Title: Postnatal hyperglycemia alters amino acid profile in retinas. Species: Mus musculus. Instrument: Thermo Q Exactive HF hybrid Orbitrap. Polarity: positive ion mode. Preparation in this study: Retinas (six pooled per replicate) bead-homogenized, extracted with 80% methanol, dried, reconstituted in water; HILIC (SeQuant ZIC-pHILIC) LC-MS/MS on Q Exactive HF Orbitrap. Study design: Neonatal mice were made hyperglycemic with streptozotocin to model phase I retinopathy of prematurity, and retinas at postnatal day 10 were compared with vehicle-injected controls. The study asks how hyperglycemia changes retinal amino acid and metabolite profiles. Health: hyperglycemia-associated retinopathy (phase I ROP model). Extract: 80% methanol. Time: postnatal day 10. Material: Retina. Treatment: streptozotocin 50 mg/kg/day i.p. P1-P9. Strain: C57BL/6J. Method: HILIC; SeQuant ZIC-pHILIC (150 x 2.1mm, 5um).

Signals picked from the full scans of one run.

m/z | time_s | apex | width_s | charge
284.0526 | 726 | 3.9e4 | 18 | -
263.0734 | 727 | 2.5e5 | 19 | 1
450.0185 | 727 | 1.7e5 | 16 | -
400.0750 | 727 | 1.6e5 | 11 | -
118.0794 | 727 | 1.3e5 | 45 | -
309.1290 | 727 | 1.3e5 | 18 | -
336.0687 | 727 | 9.6e4 | 12 | -
540.0991 | 727 | 8.7e4 | 11 | -
92.0470 | 727 | 6.8e4 | 22 | -
508.1093 | 727 | 5.7e4 | 14 | -
231.0643 | 727 | 4.6e4 | 11 | -
552.4181 | 727 | 4.4e4 | 19 | -
160.0968 | 727 | 4.3e4 | 98 | -
319.1803 | 727 | 4.2e4 | 14 | -
430.0858 | 729 | 2.7e5 | 11 | 1
214.0906 | 729 | 2.6e5 | 42 | 1
187.0186 | 729 | 2.3e5 | 13 | -
158.1539 | 729 | 1.5e5 | 28 | -
130.9667 | 729 | 5.8e4 | 36 | -
107.0473 | 729 | 5.1e4 | 14 | -
306.0930 | 729 | 4.9e4 | 18 | -
428.1790 | 729 | 4.8e4 | 13 | -
276.0381 | 729 | 4.3e4 | 15 | -
752.0730 | 729 | 4.2e4 | 10 | -
562.0810 | 729 | 4.1e4 | 11 | -
226.0496 | 729 | 4.0e4 | 14 | -
198.0352 | 729 | 4.0e4 | 10 | -
213.0940 | 729 | 3.8e4 | 16 | -
316.1235 | 729 | 3.4e4 | 11 | -
106.0309 | 730 | 2.3e5 | 12 | -
176.0614 | 730 | 2.1e5 | 6 | -
246.0792 | 730 | 1.1e5 | 24 | -
431.0727 | 730 | 1.0e5 | 13 | -
345.1402 | 730 | 7.4e4 | 12 | -
100.0221 | 730 | 6.4e4 | 20 | -
325.1061 | 730 | 6.0e4 | 11 | -
459.1851 | 730 | 4.4e4 | 13 | -
346.1341 | 730 | 4.2e4 | 11 | -
359.1686 | 730 | 4.0e4 | 17 | -
146.0270 | 732 | 4.2e5 | 15 | -
298.1008 | 732 | 2.7e5 | 18 | 1
318.1769 | 732 | 2.6e5 | 14 | -
347.0249 | 732 | 2.5e5 | 15 | 1
136.0619 | 732 | 2.4e5 | 47 | -
258.1181 | 732 | 1.6e5 | 19 | -
106.0301 | 732 | 1.5e5 | 16 | -
97.0290 | 732 | 1.5e5 | 14 | -
277.1160 | 732 | 1.2e5 | 11 | -
422.0359 | 732 | 9.0e4 | 14 | -
395.1090 | 732 | 6.2e4 | 12 | -
427.0989 | 732 | 5.5e4 | 8 | -
249.0633 | 732 | 5.0e4 | 15 | -
101.0714 | 732 | 4.7e4 | 27 | -
213.0868 | 732 | 4.6e4 | 11 | -
198.1235 | 732 | 4.5e4 | 52 | -
74.0608 | 732 | 4.2e4 | 154 | -
380.0950 | 732 | 3.5e4 | 8 | -
275.0524 | 733 | 2.2e5 | 14 | -
713.1317 | 733 | 9.1e4 | 13 | 1
138.0550 | 733 | 9.0e4 | 17 | -
118.0866 | 733 | 8.2e4 | 103 | -
168.0654 | 733 | 5.4e4 | 14 | -
536.0789 | 733 | 5.2e4 | 11 | -
129.0660 | 733 | 4.7e4 | 37 | -
150.0137 | 733 | 4.5e4 | 22 | -
120.1022 | 733 | 3.2e4 | 10 | -
252.1075 | 734 | 7.3e4 | 14 | -
259.0921 | 734 | 6.3e4 | 10 | -
290.0200 | 734 | 5.5e4 | 13 | -
216.6134 | 734 | 5.4e4 | 13 | -
405.0092 | 734 | 4.7e4 | 11 | -
160.0735 | 734 | 4.4e4 | 15 | -
125.0824 | 734 | 4.0e4 | 18 | -
487.1549 | 734 | 3.4e4 | 8 | -
423.0790 | 734 | 3.3e4 | 8 | -
84.0451 | 736 | 3.7e5 | 18 | -
112.0509 | 736 | 2.9e5 | 17 | -
177.1001 | 736 | 2.6e5 | 14 | -
378.0711 | 736 | 1.2e5 | 14 | -
626.1197 | 736 | 1.1e5 | 13 | 1
70.0659 | 736 | 1.1e5 | 17 | -
164.0553 | 736 | 8.3e4 | 15 | -
115.0869 | 736 | 8.1e4 | 16 | -
150.0341 | 736 | 8.1e4 | 20 | -
190.1072 | 736 | 7.6e4 | 139 | -
511.0969 | 736 | 6.7e4 | 12 | -
133.0973 | 736 | 6.3e4 | 16 | -
216.0143 | 736 | 5.2e4 | 12 | -
213.0398 | 736 | 4.1e4 | 6 | -
166.0863 | 736 | 4.0e4 | 106 | -
142.0500 | 736 | 3.5e4 | 15 | -
141.0659 | 736 | 3.5e4 | 9 | -
191.9840 | 736 | 3.3e4 | 12 | -
360.0605 | 736 | 3.3e4 | 8 | -
630.0715 | 737 | 1.7e5 | 17 | 1
234.0248 | 737 | 1.3e5 | 15 | -
114.0553 | 737 | 1.1e5 | 14 | -
432.2200 | 737 | 1.0e5 | 15 | -
200.1027 | 737 | 1.0e5 | 15 | -
305.1452 | 737 | 8.7e4 | 13 | -
443.1345 | 737 | 6.8e4 | 21 | -
351.1985 | 737 | 6.5e4 | 12 | -
188.0552 | 737 | 4.3e4 | 18 | -
214.0990 | 737 | 4.1e4 | 32 | -
96.0450 | 737 | 3.4e4 | 15 | -
324.0589 | 738 | 2.0e5 | 14 | 1
186.0775 | 738 | 1.4e5 | 14 | -
214.0141 | 738 | 4.7e4 | 18 | -
198.0848 | 740 | 4.0e5 | 17 | 1
184.0291 | 740 | 1.8e5 | 9 | -
176.0616 | 740 | 1.8e5 | 9 | -
176.1460 | 740 | 1.7e5 | 9 | -
159.0410 | 740 | 5.8e4 | 18 | -
292.1024 | 740 | 4.5e4 | 16 | -
200.0756 | 740 | 4.1e4 | 13 | -
227.0636 | 740 | 3.7e4 | 27 | -
239.0310 | 741 | 7.9e4 | 13 | -
257.0418 | 741 | 6.1e4 | 13 | -
274.0919 | 741 | 4.6e4 | 12 | -
615.1552 | 742 | 2.5e5 | 16 | 1
336.1398 | 742 | 2.5e5 | 14 | 1
652.0536 | 742 | 3.9e4 | 17 | -
260.0527 | 743 | 1.9e5 | 13 | -
180.0444 | 743 | 1.6e5 | 38 | -
360.1498 | 743 | 7.3e4 | 25 | 1
212.1513 | 743 | 6.9e4 | 9 | -
637.1368 | 743 | 6.2e4 | 12 | -
162.9844 | 743 | 5.3e4 | 40 | -
297.0344 | 743 | 4.3e4 | 16 | -
218.1134 | 743 | 3.9e4 | 15 | -
246.1558 | 745 | 8.6e4 | 12 | -
282.0347 | 745 | 4.5e4 | 11 | -
191.0661 | 746 | 3.9e5 | 15 | 1
358.1218 | 746 | 3.1e5 | 11 | 1
241.1292 | 746 | 2.5e5 | 13 | 1
250.0932 | 746 | 1.6e5 | 15 | -
298.0965 | 746 | 9.0e4 | 19 | 1
148.0039 | 746 | 8.2e4 | 15 | -
164.0846 | 746 | 5.2e4 | 46 | -
272.1714 | 746 | 5.1e4 | 13 | -
399.2877 | 746 | 4.7e4 | 13 | -
169.0583 | 746 | 3.8e4 | 16 | -
137.0459 | 747 | 2.2e5 | 15 | -
97.9919 | 747 | 2.0e5 | 38 | -
234.0768 | 747 | 1.9e5 | 26 | -
332.1562 | 747 | 1.9e5 | 13 | 1
213.0480 | 747 | 1.4e5 | 12 | -
302.1637 | 747 | 1.1e5 | 16 | 2
149.0557 | 747 | 6.8e4 | 12 | -
72.0815 | 747 | 6.7e4 | 74 | -
169.9858 | 747 | 5.6e4 | 13 | -
284.0850 | 747 | 5.5e4 | 14 | -
164.0668 | 747 | 4.2e4 | 47 | -
319.1193 | 747 | 4.1e4 | 36 | -
123.0406 | 747 | 4.1e4 | 41 | -
178.0587 | 747 | 3.7e4 | 13 | -
393.0180 | 747 | 3.4e4 | 9 | -
120.0658 | 749 | 3.1e5 | 55 | 1
371.0362 | 749 | 1.5e5 | 11 | 1
365.1053 | 749 | 1.3e5 | 15 | 1
128.9537 | 749 | 1.2e5 | 12 | -
95.0610 | 749 | 9.1e4 | 61 | -
398.9989 | 749 | 4.2e4 | 19 | -
330.0727 | 750 | 1.2e5 | 19 | -
255.0642 | 750 | 1.1e5 | 14 | -
137.9839 | 750 | 5.0e4 | 16 | -
218.1498 | 751 | 1.1e5 | 14 | -
450.1582 | 751 | 1.0e5 | 10 | 1
253.0080 | 751 | 8.6e4 | 14 | -
255.0084 | 751 | 7.8e4 | 11 | -
162.0874 | 751 | 4.4e4 | 14 | -
260.0738 | 751 | 4.3e4 | 10 | -
146.1653 | 753 | 5.0e4 | 18 | -
231.0262 | 754 | 8.7e4 | 14 | -
170.0117 | 754 | 5.8e4 | 13 | -
207.9721 | 754 | 3.6e4 | 8 | -
233.0266 | 754 | 3.4e4 | 19 | -
134.0813 | 756 | 3.1e5 | 13 | -
185.9901 | 756 | 2.0e5 | 10 | -
327.0088 | 756 | 1.2e5 | 10 | -
241.9852 | 756 | 8.0e4 | 10 | -
304.0999 | 756 | 5.4e4 | 10 | -
158.1287 | 756 | 3.9e4 | 26 | -
490.0734 | 756 | 3.6e4 | 10 | -
364.9939 | 757 | 6.2e4 | 10 | -
262.0261 | 757 | 6.2e4 | 14 | -
273.1190 | 757 | 5.2e4 | 13 | -
120.9664 | 757 | 4.3e4 | 39 | -
468.0283 | 757 | 3.9e4 | 8 | -
220.9997 | 757 | 3.6e4 | 12 | -
205.0347 | 758 | 1.8e5 | 16 | -
270.1003 | 758 | 1.2e5 | 14 | -
347.1670 | 758 | 3.8e4 | 11 | -
446.0465 | 760 | 1.7e5 | 11 | -
343.0120 | 760 | 1.6e5 | 11 | -
257.1527 | 760 | 8.3e4 | 44 | -
466.0208 | 760 | 7.5e4 | 8 | -
587.0664 | 760 | 5.6e4 | 8 | -
212.0388 | 760 | 4.9e4 | 22 | -
505.2366 | 760 | 4.5e4 | 12 | -
106.0867 | 761 | 2.0e5 | 27 | -
565.0840 | 761 | 2.0e5 | 9 | 1
325.0921 | 761 | 1.5e5 | 9 | -
292.1135 | 761 | 4.4e4 | 11 | -
706.1030 | 761 | 4.1e4 | 8 | -
544.0237 | 761 | 3.4e4 | 11 | -
523.0873 | 761 | 3.3e4 | 9 | -
220.0035 | 763 | 4.0e5 | 11 | -
172.0716 | 763 | 3.5e5 | 15 | 1
353.1139 | 763 | 3.1e5 | 8 | 1
282.1180 | 763 | 2.5e5 | 14 | 1
184.1178 | 763 | 1.3e5 | 11 | -
663.0611 | 763 | 7.3e4 | 8 | -
382.0678 | 763 | 5.4e4 | 11 | -
176.0796 | 763 | 4.2e4 | 12 | -
181.0828 | 763 | 4.0e4 | 15 | -
291.1118 | 763 | 3.9e4 | 9 | -
403.0043 | 763 | 3.3e4 | 12 | -
278.1245 | 764 | 3.9e5 | 31 | 1
184.1190 | 764 | 1.3e5 | 11 | -
348.0701 | 764 | 1.2e5 | 19 | -
184.0291 | 764 | 9.1e4 | 9 | -
310.0866 | 764 | 8.4e4 | 67 | -
212.1506 | 764 | 6.3e4 | 21 | -
522.0416 | 764 | 6.0e4 | 9 | -
156.0422 | 764 | 5.3e4 | 19 | -
212.0405 | 764 | 4.4e4 | 5 | -
761.0375 | 764 | 3.8e4 | 6 | -
158.0559 | 764 | 3.3e4 | 13 | -
210.0606 | 765 | 4.2e4 | 16 | -
262.1031 | 768 | 2.7e5 | 15 | 1
141.9953 | 768 | 2.3e5 | 8 | -
142.0565 | 768 | 2.2e5 | 7 | -
372.0453 | 768 | 1.1e5 | 15 | -
248.0527 | 768 | 1.1e5 | 26 | -
422.9786 | 768 | 5.4e4 | 13 | -
276.0840 | 768 | 5.2e4 | 11 | -
381.0223 | 768 | 4.7e4 | 11 | -
192.0500 | 768 | 4.5e4 | 18 | -
97.0290 | 769 | 3.2e5 | 12 | -
141.9964 | 769 | 1.7e5 | 7 | -
465.0783 | 769 | 1.5e5 | 11 | 1
221.0766 | 769 | 1.5e5 | 15 | 1
240.0029 | 769 | 1.3e5 | 11 | -
299.9697 | 769 | 9.0e4 | 22 | -
213.0156 | 769 | 8.6e4 | 13 | -
337.9798 | 769 | 8.0e4 | 11 | -
271.1050 | 769 | 5.6e4 | 21 | -
545.9874 | 769 | 4.4e4 | 13 | -
261.9849 | 769 | 4.1e4 | 20 | -
261.1189 | 769 | 4.0e4 | 13 | -
435.9571 | 769 | 3.7e4 | 11 | -
112.0509 | 771 | 4.3e5 | 14 | -
338.0761 | 771 | 1.6e5 | 12 | 1
422.0360 | 771 | 7.5e4 | 11 | -
379.9362 | 771 | 6.7e4 | 23 | -
502.9448 | 771 | 5.6e4 | 11 | -
204.0865 | 771 | 3.6e4 | 18 | -
218.9840 | 772 | 8.8e4 | 41 | -
346.0408 | 772 | 4.2e4 | 16 | -
98.9847 | 775 | 2.8e5 | 18 | -
196.9609 | 775 | 6.0e4 | 17 | -
402.0560 | 775 | 3.6e4 | 15 | -
116.0111 | 776 | 1.5e5 | 18 | -
270.0639 | 776 | 1.5e5 | 15 | 1
140.0109 | 776 | 1.0e5 | 18 | -
243.0263 | 776 | 1.0e5 | 15 | -
459.9027 | 776 | 8.9e4 | 15 | -
261.0367 | 776 | 6.4e4 | 30 | -
248.0874 | 776 | 5.0e4 | 20 | -
481.8849 | 776 | 4.2e4 | 17 | -
278.0633 | 778 | 9.0e4 | 15 | -
416.8603 | 779 | 5.5e4 | 16 | -
433.8872 | 779 | 4.1e4 | 16 | -
283.0187 | 780 | 5.6e4 | 20 | -
334.1177 | 780 | 4.5e4 | 14 | -
438.8424 | 780 | 4.2e4 | 15 | -
335.0735 | 782 | 2.1e5 | 14 | 1
256.9275 | 782 | 1.7e5 | 22 | -
336.8938 | 782 | 9.8e4 | 19 | -
430.8619 | 782 | 3.6e4 | 23 | -
353.9205 | 783 | 6.4e4 | 18 | -
88.1128 | 783 | 4.5e4 | 22 | -
414.8966 | 783 | 3.4e4 | 16 | -
278.9095 | 784 | 8.1e4 | 22 | -
358.8758 | 784 | 5.1e4 | 19 | -
171.0053 | 784 | 4.0e4 | 11 | -
279.6858 | 786 | 8.5e4 | 24 | -
212.1517 | 786 | 3.8e4 | 26 | -
198.0759 | 786 | 3.7e4 | 15 | -
176.9615 | 787 | 2.4e5 | 37 | -
193.9879 | 787 | 3.6e4 | 42 | -
233.1131 | 788 | 2.8e5 | 12 | 1
758.9728 | 788 | 1.1e5 | 32 | -
240.9247 | 788 | 5.6e4 | 26 | -
758.7729 | 792 | 1.0e5 | 33 | -
758.5723 | 792 | 6.4e4 | 26 | 1
469.0496 | 792 | 4.8e4 | 15 | -
329.1565 | 792 | 4.4e4 | 15 | -
101.1079 | 792 | 3.8e4 | 23 | -
948.2150 | 794 | 2.8e5 | 32 | -
273.0367 | 794 | 1.9e5 | 14 | 1
219.0052 | 794 | 1.3e5 | 14 | -
237.0156 | 794 | 1.1e5 | 14 | 1
308.0743 | 794 | 6.2e4 | 15 | 1
572.2708 | 794 | 5.8e4 | 23 | -
291.0473 | 794 | 4.5e4 | 15 | -
313.0291 | 795 | 1.2e5 | 15 | 1
389.1318 | 795 | 7.6e4 | 16 | 1
508.0033 | 796 | 3.9e5 | 19 | 1
198.9433 | 796 | 5.1e4 | 28 | -
522.2031 | 796 | 4.3e4 | 30 | -
285.1207 | 796 | 3.7e4 | 33 | -
529.9852 | 796 | 3.4e4 | 19 | -
303.0473 | 798 | 1.1e5 | 15 | 1
218.1247 | 798 | 3.9e4 | 15 | -
205.0818 | 799 | 1.2e5 | 15 | 1
316.0789 | 799 | 7.7e4 | 15 | 1
184.1191 | 799 | 3.8e4 | 13 | -
777.8847 | 801 | 1.6e5 | 17 | 2
777.6337 | 801 | 7.6e4 | 24 | 2
321.0579 | 801 | 4.5e4 | 13 | -
343.0399 | 801 | 4.2e4 | 15 | -
948.4652 | 802 | 3.3e5 | 36 | 1
276.1551 | 802 | 1.1e5 | 24 | 1
948.7157 | 803 | 2.5e5 | 37 | -
589.0447 | 803 | 1.7e5 | 14 | 1
947.9645 | 803 | 1.4e5 | 30 | -
198.0273 | 803 | 8.5e4 | 12 | -
759.1740 | 803 | 7.8e4 | 32 | -
426.9913 | 803 | 6.2e4 | 14 | -
665.0401 | 803 | 6.1e4 | 16 | -
990.9807 | 803 | 3.4e4 | 31 | -
359.0847 | 805 | 1.5e5 | 14 | -
562.1553 | 805 | 8.5e4 | 14 | -
759.3741 | 805 | 5.6e4 | 36 | -
190.1185 | 805 | 5.6e4 | 13 | -
233.1493 | 808 | 1.2e5 | 14 | 1
176.0376 | 809 | 1.4e5 | 11 | -
383.1158 | 809 | 1.2e5 | 15 | 1
274.0141 | 809 | 1.1e5 | 12 | -
219.1337 | 809 | 7.7e4 | 13 | -
949.2160 | 809 | 7.2e4 | 43 | -
991.2311 | 809 | 3.7e4 | 29 | -
484.1167 | 809 | 3.5e4 | 21 | -
244.0790 | 811 | 4.3e5 | 17 | 1
948.9661 | 811 | 1.4e5 | 35 | -
366.0962 | 811 | 9.8e4 | 12 | 1
319.1133 | 811 | 6.4e4 | 14 | -
105.0428 | 811 | 6.3e4 | 36 | -
573.0184 | 811 | 6.3e4 | 17 | -
245.0563 | 811 | 5.4e4 | 17 | -
212.0385 | 811 | 5.4e4 | 25 | -
88.0222 | 811 | 4.5e4 | 15 | -
262.1394 | 811 | 4.0e4 | 14 | -
301.0704 | 811 | 3.6e4 | 18 | -
191.0661 | 812 | 3.6e5 | 14 | 1
304.1613 | 812 | 1.3e5 | 14 | 1
572.7674 | 812 | 1.1e5 | 18 | -
763.3534 | 812 | 4.0e4 | 18 | 3
573.2684 | 813 | 3.5e4 | 17 | -
706.2267 | 816 | 1.5e5 | 38 | -
291.1188 | 816 | 1.5e5 | 12 | 1
727.1239 | 817 | 4.3e5 | 10 | 1
617.9488 | 817 | 3.4e5 | 36 | -
618.0741 | 817 | 3.3e5 | 31 | -
617.8236 | 817 | 2.6e5 | 36 | -
706.0832 | 817 | 2.1e5 | 35 | -
705.9404 | 817 | 1.4e5 | 35 | -
405.1615 | 817 | 1.3e5 | 12 | 1
442.0426 | 817 | 1.2e5 | 15 | -
572.5165 | 817 | 1.1e5 | 14 | -
462.0421 | 817 | 1.0e5 | 17 | 1
618.4501 | 817 | 8.9e4 | 19 | -
749.1055 | 817 | 8.3e4 | 13 | 1
706.5122 | 817 | 8.0e4 | 36 | -
587.6187 | 817 | 7.0e4 | 15 | -
505.0846 | 817 | 6.4e4 | 18 | -
705.7965 | 817 | 5.5e4 | 30 | 1
763.0203 | 817 | 5.5e4 | 21 | 1
823.5956 | 817 | 5.3e4 | 21 | 3
823.4286 | 817 | 4.7e4 | 17 | 3
522.0092 | 817 | 4.1e4 | 19 | -
991.4801 | 817 | 3.6e4 | 38 | -
538.0836 | 817 | 3.6e4 | 14 | -
484.0240 | 817 | 3.5e4 | 18 | -
588.2876 | 817 | 3.4e4 | 15 | -
618.1996 | 819 | 2.0e5 | 37 | -
365.0624 | 819 | 1.1e5 | 17 | -
262.0504 | 819 | 1.0e5 | 39 | -
334.1241 | 820 | 7.6e4 | 11 | -
506.0062 | 820 | 4.4e4 | 14 | -
618.3250 | 822 | 1.4e5 | 38 | -
212.0403 | 822 | 4.9e4 | 11 | -
322.0354 | 822 | 3.3e4 | 19 | -
587.9531 | 823 | 6.1e4 | 15 | -
408.0290 | 823 | 4.6e4 | 14 | -
706.6566 | 823 | 4.3e4 | 32 | -
372.5446 | 825 | 2.1e5 | 14 | 2
744.0834 | 825 | 1.1e5 | 16 | 1
